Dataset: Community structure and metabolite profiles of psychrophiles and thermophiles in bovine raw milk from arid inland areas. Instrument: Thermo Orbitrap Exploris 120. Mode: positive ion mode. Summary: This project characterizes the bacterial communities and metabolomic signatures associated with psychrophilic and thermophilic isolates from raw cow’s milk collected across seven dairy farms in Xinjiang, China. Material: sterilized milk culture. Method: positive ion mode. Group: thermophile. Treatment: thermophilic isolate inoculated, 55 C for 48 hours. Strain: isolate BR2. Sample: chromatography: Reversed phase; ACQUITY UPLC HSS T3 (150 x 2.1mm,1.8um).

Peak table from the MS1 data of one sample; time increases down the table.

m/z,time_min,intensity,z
168.0660,5.00,4.9e4,-
353.1465,5.00,1.1e5,1
109.1015,5.01,5.6e4,-
144.1387,5.02,1.3e5,-
299.1839,5.02,5.2e4,-
207.1425,5.02,6.4e4,-
361.3073,5.03,4.7e4,-
266.2486,5.03,4.7e4,-
129.0703,5.03,5.1e4,-
230.2122,5.04,9.2e4,-
228.2693,5.04,6.4e4,-
376.8121,5.04,6.4e4,-
307.1912,5.05,6.5e4,-
406.3540,5.06,1.0e5,1
362.3278,5.06,4.9e5,1
478.3548,5.06,4.8e4,-
301.1995,5.07,9.6e4,-
450.3805,5.07,5.3e4,-
111.5194,5.08,3.9e5,-
118.0866,5.08,4.9e5,-
214.1809,5.08,4.4e5,1
238.1421,5.08,1.8e5,-
216.1601,5.08,1.8e5,1
376.2034,5.08,5.6e4,-
170.1181,5.09,6.4e4,-
190.1267,5.10,7.4e4,-
317.2806,5.11,5.1e4,-
195.1385,5.11,1.2e5,-
197.1542,5.11,4.7e4,-
235.1312,5.12,1.6e5,-
179.1436,5.12,6.3e4,-
557.1669,5.12,6.1e4,1
427.4269,5.12,5.2e4,-
213.1492,5.12,4.8e4,-
173.1653,5.13,5.0e4,-
309.2070,5.13,4.0e5,1
291.1963,5.13,1.7e5,-
349.1995,5.13,1.5e5,1
368.2442,5.13,8.4e4,-
112.5200,5.13,6.3e4,-
